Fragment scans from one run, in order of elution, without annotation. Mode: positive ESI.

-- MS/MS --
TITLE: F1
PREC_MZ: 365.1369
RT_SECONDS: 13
#Mass;INTENSITY
110.0561;248
125.9950;163
127.0407;221
138.0532;999
138.0764;239
139.0603;199
143.0252;169
144.0627;406
152.0404;152
155.0195;165
182.0310;190
183.0506;152
185.0456;296
187.0783;223
191.0365;272
195.0277;174
198.9843;283
204.0842;268
245.0497;576
246.0563;257
247.0568;192
247.9355;151
263.0588;174
272.0680;178
277.1845;183
281.0393;160
286.9866;160
288.0635;140
291.0721;141
323.0616;147
347.0938;167
348.0957;183
363.2658;216

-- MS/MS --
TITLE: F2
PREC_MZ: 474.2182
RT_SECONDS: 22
#Mass;INTENSITY
85.0315;21
86.0974;418
97.0292;34
116.0339;36
127.0365;71
132.0728;59
132.1021;999
133.1066;40
145.0494;77
163.0601;122
221.0164;22

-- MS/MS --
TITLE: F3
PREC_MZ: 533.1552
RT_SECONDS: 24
#Mass;INTENSITY
85.0303;25
97.0291;29
127.0394;22
155.0259;31
170.9971;21
182.0336;232
191.0389;440
200.0444;245
251.0598;34
261.0284;72
263.0605;299
272.0637;464
279.0399;103
281.0694;205
321.0499;167
322.0515;23
323.0877;20
332.0837;26
344.0859;150
353.0918;424
354.0858;26
362.0959;999
363.0572;58
363.1028;84
364.0970;28
381.0678;53

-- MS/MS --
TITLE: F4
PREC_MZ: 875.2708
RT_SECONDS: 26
#Mass;INTENSITY
353.0904;45
362.0964;999
363.0983;87
364.0895;29
533.1541;121
533.6581;56
534.1570;22

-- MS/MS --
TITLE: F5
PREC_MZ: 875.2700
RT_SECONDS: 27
#Mass;INTENSITY
353.0917;37
362.0966;999
363.0971;80
533.1542;120
533.6516;56

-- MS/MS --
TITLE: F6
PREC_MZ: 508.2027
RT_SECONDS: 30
#Mass;INTENSITY
103.0573;22
120.0806;999
121.0850;91
131.0477;41
138.0524;26
145.0473;43
149.0611;36
166.0865;844
167.0871;33
168.0608;22
272.0637;26
365.1050;148

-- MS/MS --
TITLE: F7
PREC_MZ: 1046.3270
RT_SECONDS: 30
#Mass;INTENSITY
163.0595;48
204.0855;37
325.1137;89
343.1228;46
362.0977;999
363.1002;59
364.0977;23
365.1035;165
366.1329;26
533.1543;393
533.6569;171
534.1567;55
534.6474;21

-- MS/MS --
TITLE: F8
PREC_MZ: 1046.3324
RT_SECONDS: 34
#Mass;INTENSITY
163.0626;51
204.0858;67
325.1159;42
343.1273;52
353.0924;24
362.0971;999
363.1000;80
364.0934;22
365.1032;189
366.1127;33
366.1418;52
533.1519;466
533.6575;173
534.1523;84
704.2046;27

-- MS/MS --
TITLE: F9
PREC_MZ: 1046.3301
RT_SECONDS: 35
#Mass;INTENSITY
163.0595;65
204.0896;23
325.1115;60
343.1231;31
362.0972;999
363.1006;74
364.0945;38
365.1094;132
366.1102;32
366.1422;39
533.1558;449
533.6560;175
534.1588;88
702.2424;37
707.2222;22

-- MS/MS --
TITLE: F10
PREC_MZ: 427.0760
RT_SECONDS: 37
#Mass;INTENSITY
98.9764;55
104.1094;58
112.9926;55
124.9899;72
134.9951;49
138.9709;47
143.0086;62
145.0506;65
153.0057;96
158.9978;190
170.9979;149
177.0108;74
180.0292;54
182.9987;95
185.0113;102
189.0033;145
190.9964;47
194.9937;49
195.0180;72
201.0074;149
219.0165;96
220.0287;72
223.0073;50
237.0272;185
240.0212;46
261.0281;742
262.0287;70
279.0381;999
280.0417;176
297.0542;76
321.0395;57
333.0432;46
362.0914;57
363.0496;51
367.1160;78
377.1627;68

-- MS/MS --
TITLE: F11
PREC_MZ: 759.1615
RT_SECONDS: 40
#Mass;INTENSITY
97.0375;50
126.0542;56
129.0513;50
138.0534;55
204.0919;59
261.0265;249
279.0392;309
281.0462;54
297.0481;95
300.9978;49
312.0461;71
321.0476;536
322.0614;78
365.1072;81
366.1342;76
393.0689;72
397.0388;63
410.4052;64
417.0461;320
419.0499;53
435.0592;396
436.0500;55
437.0513;103
441.0976;63
444.0742;49
483.1055;999
483.1791;49
484.1113;170
485.1164;61
520.5160;51
523.4822;60
543.1306;80
603.1442;381
604.1500;122
643.0666;50
723.1641;59

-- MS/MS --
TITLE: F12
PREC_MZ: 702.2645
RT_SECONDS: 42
#Mass;INTENSITY
97.0278;30
145.0497;105
146.0540;33
163.0610;286
164.0609;22
191.0403;38
209.0468;25
240.1403;38
251.0608;25
263.0551;24
272.0651;91
279.0363;25
281.0679;74
321.0506;46
325.1133;189
326.1180;51
343.1248;71
344.0838;36
353.0872;155
357.2162;118
358.2198;25
362.0977;999
363.0961;88
365.1052;381
381.0687;20
397.0374;21

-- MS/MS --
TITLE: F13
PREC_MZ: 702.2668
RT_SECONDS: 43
#Mass;INTENSITY
91.0443;32
129.0996;26
145.0520;91
163.0599;415
167.0363;20
168.0740;23
191.0352;38
205.9945;25
240.1373;31
263.0576;31
272.0625;84
279.0425;25
281.0701;58
289.0935;24
321.0530;44
325.1156;95
343.1213;52
344.0816;36
353.0889;163
354.0878;39
357.2143;84
358.2141;27
359.2258;21
362.0978;999
363.0980;58
365.1038;301
366.0956;20
494.0652;32
517.7639;20

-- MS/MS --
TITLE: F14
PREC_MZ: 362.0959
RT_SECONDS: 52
#Mass;INTENSITY
97.0328;830
144.0261;488
163.0578;358
166.0946;507
182.0314;405
185.0367;330
191.0367;999
197.0155;354
201.0082;330
203.0172;358
206.0735;338
207.0166;319
217.0156;488
228.9182;319
247.0854;311
256.0302;381
293.1594;307
297.0526;326
304.1789;429
309.9594;342
332.8926;319
335.1066;413
340.9418;338
347.0935;747

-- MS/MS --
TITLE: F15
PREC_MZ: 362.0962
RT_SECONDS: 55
#Mass;INTENSITY
85.0363;570
97.0277;809
163.0784;380
167.0374;707
182.0327;789
188.0652;375
204.0608;380
212.9761;390
247.0899;429
256.1101;439
261.0280;999
264.9656;531
279.0359;712
283.0735;458
305.0873;604

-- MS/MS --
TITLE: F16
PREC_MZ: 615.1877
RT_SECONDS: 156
#Mass;INTENSITY
204.0453;26
214.0499;38
229.0699;20
247.0783;21
254.1484;31
300.9354;23
301.0713;315
302.0780;38
303.0632;26
306.0410;23
337.1025;999
337.2105;33
338.1089;197
339.1181;21
351.8928;21
372.0836;21
388.9847;22
427.1005;21
435.0282;22
453.0501;22
494.0289;22
499.6520;26
568.0470;32

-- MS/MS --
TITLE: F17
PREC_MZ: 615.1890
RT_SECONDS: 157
#Mass;INTENSITY
115.0395;36
149.0867;29
156.0134;30
211.1343;31
279.0899;31
280.0926;32
284.9299;25
297.9742;32
301.0730;100
302.0849;43
337.1054;999
338.1070;217
339.1204;29
359.0513;34
373.0636;34
373.4169;26
384.9339;34
401.0569;30
406.9831;32
413.9274;27
417.0284;27
438.1438;26
455.0808;29
475.1179;28
478.5416;28
515.0176;26
525.9653;31

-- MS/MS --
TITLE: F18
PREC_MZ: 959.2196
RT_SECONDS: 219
#Mass;INTENSITY
110.0571;62
156.9908;70
166.1042;71
183.1512;275
189.1244;209
211.1422;410
212.1423;71
217.0810;67
284.1540;97
286.1776;999
287.1805;229
288.1753;58
298.1406;58
384.1461;71
495.2178;64
585.5750;78
765.2664;89
791.8673;78
800.3812;79
823.6421;71
825.8669;60
826.1578;62
829.4317;84
830.6254;82
834.1475;71
858.3870;120
858.6548;123
858.9059;122
859.1727;68
859.3950;71
859.9083;62
883.6957;76
886.1551;62
931.4203;75
953.7674;69

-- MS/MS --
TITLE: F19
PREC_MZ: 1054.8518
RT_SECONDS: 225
#Mass;INTENSITY
169.1290;60
183.1486;161
185.1654;51
211.1449;175
223.0877;50
228.1712;999
229.1776;142
244.0896;49
252.1440;53
285.1562;49
314.1545;65
327.2344;59
401.2452;92
508.3464;57
586.7538;71
619.9658;48
637.7878;70
686.8062;48
698.3200;49
759.7555;50
813.0269;69
839.6998;68
846.0568;72
869.4910;59
874.7330;51
891.9100;51
894.0063;48
939.7624;77
940.7617;64
979.1180;62
979.4688;63
979.8090;49
980.8124;64
1051.0862;66
1051.6328;74
1053.0555;52

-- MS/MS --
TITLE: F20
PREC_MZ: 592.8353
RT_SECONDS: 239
#Mass;INTENSITY
115.0893;99
120.0826;130
129.1010;243
147.1106;114
169.1335;100
171.1145;171
172.1112;98
181.0957;286
185.0923;167
197.1029;168
198.1233;265
199.1077;161
213.0894;95
214.1284;237
217.1339;444
218.1379;111
226.1174;999
227.1229;158
244.1661;745
245.1272;216
245.1704;111
268.1318;150
296.1711;168
310.2118;103
311.2076;102
313.1952;124
339.2006;240
341.1435;156
444.2341;316
475.7895;107
485.7984;96
488.2107;136
507.2214;266
574.8325;111
582.3615;222
583.3613;96

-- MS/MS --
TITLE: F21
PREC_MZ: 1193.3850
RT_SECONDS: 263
#Mass;INTENSITY
98.0627;84
126.0543;173
138.0574;288
139.0600;73
168.0677;247
169.1326;128
172.1077;70
186.0769;273
195.0815;64
197.1288;114
204.0859;754
207.0272;61
297.1942;79
313.2041;64
325.1836;125
337.1048;111
366.1377;999
367.1476;169
368.1374;90
396.2202;152
407.1644;108
450.1986;52
509.3049;59
527.0423;60
667.3525;59
682.8912;63
750.4070;60
785.4642;59
785.5035;75
892.5025;62
908.7520;57
933.5385;74
992.5829;53
1144.6462;68
1189.9874;52
1191.6339;54

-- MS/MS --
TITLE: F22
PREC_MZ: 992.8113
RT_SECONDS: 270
#Mass;INTENSITY
136.0771;340
169.1324;667
183.1481;596
197.1273;999
205.1177;745
211.1438;378
230.1144;473
252.1085;361
280.1643;556
282.1823;619
298.1769;492
299.1762;279
325.1843;617
365.7048;300
396.2232;606
424.2546;348
426.2306;724
448.2288;477
464.2249;368
495.2908;486
509.3084;401
538.8289;300
572.3313;613
572.8301;673
608.3772;331
659.8876;271
666.3523;293
691.3531;281
721.4587;687
729.4036;483
730.4082;374
740.3746;350
862.4764;902
863.4771;388
933.5112;380
948.5873;274

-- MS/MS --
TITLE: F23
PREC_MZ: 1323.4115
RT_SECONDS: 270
#Mass;INTENSITY
110.0706;184
169.1347;173
197.1272;202
198.1293;88
228.1337;102
258.1110;68
268.1993;75
296.1932;138
313.1835;129
325.1892;251
396.2197;158
424.2562;161
425.2564;135
448.2301;90
467.2917;65
495.2913;192
496.2951;193
509.3077;184
510.3032;124
608.3712;309
622.3947;168
623.3857;94
666.3576;65
721.4628;334
765.4080;67
784.9579;86
786.4412;64
834.5399;145
862.4749;168
863.4777;72
934.5247;82
1118.6219;65
1155.1147;91
1211.7067;73
1318.3972;79
1323.4155;999

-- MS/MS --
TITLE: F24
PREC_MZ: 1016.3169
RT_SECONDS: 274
#Mass;INTENSITY
110.0714;261
143.1164;351
169.1321;552
183.1467;432
197.1276;524
205.1181;403
211.1448;325
228.1297;187
268.1664;319
280.1673;329
282.1761;193
325.1869;999
365.2064;209
396.2230;640
413.7325;274
426.2313;329
448.2307;280
464.2264;199
470.2822;170
495.2940;180
509.3111;594
510.3123;227
566.3316;249
572.3293;380
573.3267;182
622.3931;501
729.4023;201
735.4757;183
862.4807;698
863.4843;300
933.5151;237
939.5504;214
973.2834;291
973.5503;308
973.7881;474
974.0419;297

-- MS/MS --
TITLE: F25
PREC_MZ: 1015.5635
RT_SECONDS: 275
#Mass;INTENSITY
110.0725;271
136.0738;293
143.1192;606
169.1328;636
171.1181;188
183.1507;291
197.1301;615
205.1171;302
211.1456;352
231.1150;202
268.1629;229
280.1656;408
282.1831;243
298.1761;238
313.1914;175
325.1873;999
326.1878;264
396.2230;765
415.2577;218
426.2389;280
448.2322;292
509.3093;331
566.3279;292
572.3264;280
572.8342;293
622.3891;293
623.3919;204
666.3491;208
679.4062;188
729.4022;188
862.4752;532
863.4819;308
973.0316;216
973.3004;174
973.5370;434
973.8001;186

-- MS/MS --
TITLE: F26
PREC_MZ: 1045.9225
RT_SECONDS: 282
#Mass;INTENSITY
136.0752;188
169.0976;128
169.1327;167
183.1500;308
197.1282;111
198.1246;177
211.1442;358
217.1333;181
226.1180;999
227.1118;127
233.1315;179
245.1288;260
261.1229;194
268.1650;254
282.1824;148
318.1450;214
339.2404;111
340.1671;186
344.1996;102
367.2313;281
410.2395;343
411.2391;180
436.2519;112
437.2194;159
453.2461;140
473.2384;205
480.3181;159
566.3354;144
578.3036;191
579.3002;114
677.3926;106
776.4619;195
889.5494;162
965.4494;107
1037.5498;140
1038.0499;125

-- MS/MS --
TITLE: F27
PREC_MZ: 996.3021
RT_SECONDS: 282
#Mass;INTENSITY
120.0823;182
169.0937;401
169.1354;332
183.1498;599
197.1339;198
198.1244;369
211.1458;519
217.1343;294
226.1181;999
233.1236;336
245.1271;334
268.1685;529
282.1795;418
299.2033;277
310.2105;190
318.1547;245
339.2079;170
339.2366;161
340.1631;268
344.1917;290
367.2343;426
388.7413;173
410.2389;635
437.2211;174
453.2450;270
465.2151;248
466.2189;199
473.2411;193
480.3235;160
578.3029;374
675.3541;171
776.4584;262
788.4318;168
816.8807;165
890.5338;184
924.9943;183

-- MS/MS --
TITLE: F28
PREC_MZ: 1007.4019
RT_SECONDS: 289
#Mass;INTENSITY
115.0863;129
136.0752;158
169.0968;291
183.1490;431
198.1211;127
211.1446;461
217.1327;294
226.1195;999
233.1272;153
244.1655;210
245.1289;333
261.1212;151
268.1671;357
282.1783;258
318.1425;221
324.2275;139
340.1597;341
344.1940;270
367.2346;146
410.2389;387
437.2200;123
453.2474;164
465.2146;137
473.2358;375
515.7706;158
566.3283;217
578.2961;285
579.2991;139
584.3051;171
584.8128;236
677.3931;141
695.3983;129
699.3322;132
776.4695;184
889.5519;225
942.4947;267

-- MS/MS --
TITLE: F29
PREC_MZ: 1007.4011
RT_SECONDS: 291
#Mass;INTENSITY
183.1505;583
198.1229;372
211.1454;544
217.1337;302
226.1175;999
227.1058;145
227.1187;194
233.1283;176
240.1345;146
244.1677;207
245.1285;313
261.1243;164
268.1647;342
318.1436;212
324.2280;234
340.1628;350
344.1964;288
367.2315;308
410.2405;320
411.2431;212
436.2522;165
452.2220;146
453.2469;328
473.2398;407
480.3158;183
566.3231;216
578.3008;264
584.3146;267
584.8025;224
677.3929;198
679.4077;176
682.3640;225
683.3814;169
700.3403;146
776.4688;152
942.4888;223

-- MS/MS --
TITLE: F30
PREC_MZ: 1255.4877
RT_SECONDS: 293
#Mass;INTENSITY
169.0975;176
183.1506;282
211.1443;503
226.1202;999
245.1285;258
261.1233;150
268.1652;338
315.2019;305
318.1453;471
324.2264;165
340.1669;405
367.2319;378
410.2391;408
425.2486;159
436.2515;228
437.2198;267
453.2481;242
465.2139;280
473.2416;380
480.3175;178
523.3245;167
549.3209;169
566.3347;456
578.2877;311
619.8306;270
620.3358;272
671.3939;156
717.8865;193
776.4581;376
889.5536;303
890.5549;176
975.5455;156
1013.5297;169
1127.2170;217
1238.6426;204
1239.6505;299

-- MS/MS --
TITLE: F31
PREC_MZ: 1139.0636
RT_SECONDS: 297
#Mass;INTENSITY
126.0589;83
183.1498;233
184.1531;89
198.1236;269
211.1444;266
212.1459;103
226.1178;999
226.1518;83
227.1199;141
257.1313;82
260.1046;74
309.1565;113
323.1744;142
327.1673;76
340.1615;119
341.1827;507
342.1862;236
388.1665;76
436.2597;208
440.2488;107
470.2382;123
487.2534;74
511.2849;171
533.3146;88
565.3076;69
566.3168;78
598.2963;138
607.3259;71
624.3685;160
721.4263;70
887.4706;90
905.4944;168
906.4872;114
947.5441;72
1059.6105;215
1060.6082;134

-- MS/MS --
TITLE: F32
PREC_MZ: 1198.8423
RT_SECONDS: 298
#Mass;INTENSITY
115.0868;110
129.1019;93
183.1501;408
198.1237;132
211.1443;338
226.1179;999
226.1530;156
227.1200;126
244.1651;209
309.1577;142
323.1717;212
327.1632;237
339.2032;137
388.1649;132
408.2628;178
422.2382;120
436.2578;409
437.2561;130
440.2547;135
469.2769;91
470.2466;129
473.7708;88
507.2239;118
511.2833;221
533.3072;103
598.3007;194
624.3685;295
640.8756;102
687.3780;505
687.8815;699
688.3818;308
688.8842;112
721.4186;102
905.4815;113
1059.6222;212
1060.6128;133

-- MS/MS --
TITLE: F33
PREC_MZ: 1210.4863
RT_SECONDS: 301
#Mass;INTENSITY
101.0740;106
169.0971;173
169.1296;119
183.1488;438
197.1274;139
198.1220;172
211.1428;389
217.1350;122
226.1184;999
227.1205;167
233.1269;107
268.1627;139
282.1809;214
309.1559;99
323.1711;168
339.1998;141
340.1677;151
344.1938;118
354.1826;151
356.2010;114
367.2376;154
408.2595;143
410.2413;224
436.2512;408
453.2431;151
473.2401;144
511.2880;208
566.3340;107
572.8215;118
578.3011;141
598.2975;144
624.3682;161
776.4601;102
862.4706;122
1060.6132;100
1143.6407;144

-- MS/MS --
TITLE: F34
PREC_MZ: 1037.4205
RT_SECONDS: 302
#Mass;INTENSITY
136.0766;121
169.0960;143
169.1331;103
183.1492;509
197.1281;105
198.1218;164
211.1438;416
212.1471;102
217.1345;154
226.1182;999
226.1525;109
233.1286;108
245.1306;127
257.1245;97
261.1234;96
268.1688;110
282.1797;116
323.1703;235
327.1694;105
339.2032;143
340.1654;193
354.1742;174
367.2334;115
396.2255;107
410.2430;201
422.2438;107
436.2551;212
440.2501;102
453.2453;180
473.2373;162
480.3113;94
511.2837;140
578.3062;123
624.3674;116
816.8862;134
889.5417;109

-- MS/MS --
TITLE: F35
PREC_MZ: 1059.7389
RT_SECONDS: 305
#Mass;INTENSITY
115.0890;154
129.1003;106
169.0992;111
169.1335;205
183.1505;356
197.1284;117
198.1250;191
211.1434;338
217.1331;119
226.1193;999
227.1214;144
245.1257;175
257.1212;101
268.1662;162
323.1727;219
324.2255;133
327.1666;114
339.2051;131
340.1635;130
354.1779;147
367.2322;167
410.2372;213
436.2516;246
437.2583;110
452.2258;94
453.2474;195
473.2431;95
511.2896;113
533.3045;116
566.3248;93
578.3056;174
598.3032;166
624.3792;115
663.4253;110
776.4603;101
965.1129;102

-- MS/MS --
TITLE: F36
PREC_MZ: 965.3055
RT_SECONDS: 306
#Mass;INTENSITY
110.0715;191
115.0885;215
120.0787;129
136.0732;135
169.1017;117
169.1331;196
183.1477;473
198.1231;228
199.1091;128
211.1438;391
212.1486;130
217.1336;126
226.1184;999
226.1562;118
227.1013;142
233.1312;165
245.1300;135
268.1664;127
309.1565;141
318.1422;148
323.1734;208
324.2279;112
327.1642;129
339.2045;128
340.1623;230
354.1777;135
367.2361;146
410.2358;219
436.2516;299
453.2442;152
454.2488;105
511.2866;142
578.2989;191
598.3071;127
624.3703;181
663.4146;102

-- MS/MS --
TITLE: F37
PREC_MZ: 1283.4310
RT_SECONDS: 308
#Mass;INTENSITY
84.0462;143
110.0720;156
136.0748;266
183.1496;232
198.1227;157
209.0931;133
211.1448;248
226.1169;999
227.1185;129
257.1205;123
268.1635;131
309.1610;125
323.1689;248
436.2533;408
453.2426;223
470.2409;138
480.3185;123
511.2839;226
598.3023;170
624.3732;236
640.3849;157
697.3726;138
1015.8349;124
1059.6162;129
1060.6224;145
1143.6602;213
1279.7050;147
1279.8223;135
1279.9054;130
1280.0121;139
1280.0861;168
1280.1639;158
1280.2582;158
1280.3409;181
1280.4290;168
1280.5388;154

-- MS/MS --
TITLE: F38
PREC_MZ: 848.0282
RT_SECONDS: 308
#Mass;INTENSITY
110.0717;255
129.1026;170
136.0738;266
169.1348;403
183.1529;226
185.0903;194
197.1303;192
198.1231;409
203.1241;145
211.1428;973
212.1008;189
212.1408;157
217.1358;174
226.1190;999
226.1559;270
233.1295;264
268.1624;160
318.1421;145
323.1696;282
324.2347;162
325.1884;148
327.1666;148
338.1328;161
339.2032;294
340.1597;170
354.1784;308
410.2374;155
436.2484;218
437.2210;165
453.2436;200
507.2258;273
508.2542;149
596.3737;150
624.3743;149
663.4097;150
697.3639;196

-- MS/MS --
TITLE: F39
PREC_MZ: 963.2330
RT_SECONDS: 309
#Mass;INTENSITY
110.0714;281
120.0832;148
136.0772;137
169.1331;188
183.1490;387
197.1294;165
198.1225;281
200.1390;124
211.1438;549
212.1448;178
217.1346;197
226.1184;999
226.1521;128
233.1274;270
245.1289;203
257.1267;133
261.1227;140
282.1796;135
309.1536;128
323.1685;211
324.2253;183
327.1638;171
340.1624;135
344.1884;124
354.1739;119
367.2346;117
410.2416;129
422.2343;137
436.2579;267
453.2388;231
460.2158;154
465.2078;150
470.2379;119
473.2380;160
480.3154;138
624.3688;144

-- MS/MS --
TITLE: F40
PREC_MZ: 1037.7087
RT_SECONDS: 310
#Mass;INTENSITY
115.0911;173
120.0806;171
136.0740;140
169.1355;224
183.1485;432
197.1260;145
198.1241;139
211.1435;669
226.1181;999
227.1221;179
230.1150;142
245.1287;164
261.1241;247
268.1643;136
282.1754;146
322.1751;157
323.1730;277
324.2299;130
354.1790;268
408.2581;178
410.2411;152
422.2404;218
425.2504;130
436.2549;293
453.2509;267
470.2439;156
507.2184;136
511.2847;220
624.3690;130
677.3922;151
712.3969;138
776.4678;157
816.8875;199
862.4843;141
872.9211;130
905.4865;134

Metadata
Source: Homo sapiens
MS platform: maXis
Clinical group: healthy
Extract: methanol-water (4:1)
Method: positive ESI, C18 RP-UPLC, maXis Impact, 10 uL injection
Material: breast milk
Keywords: breast milk, GNPS, SEED CMI
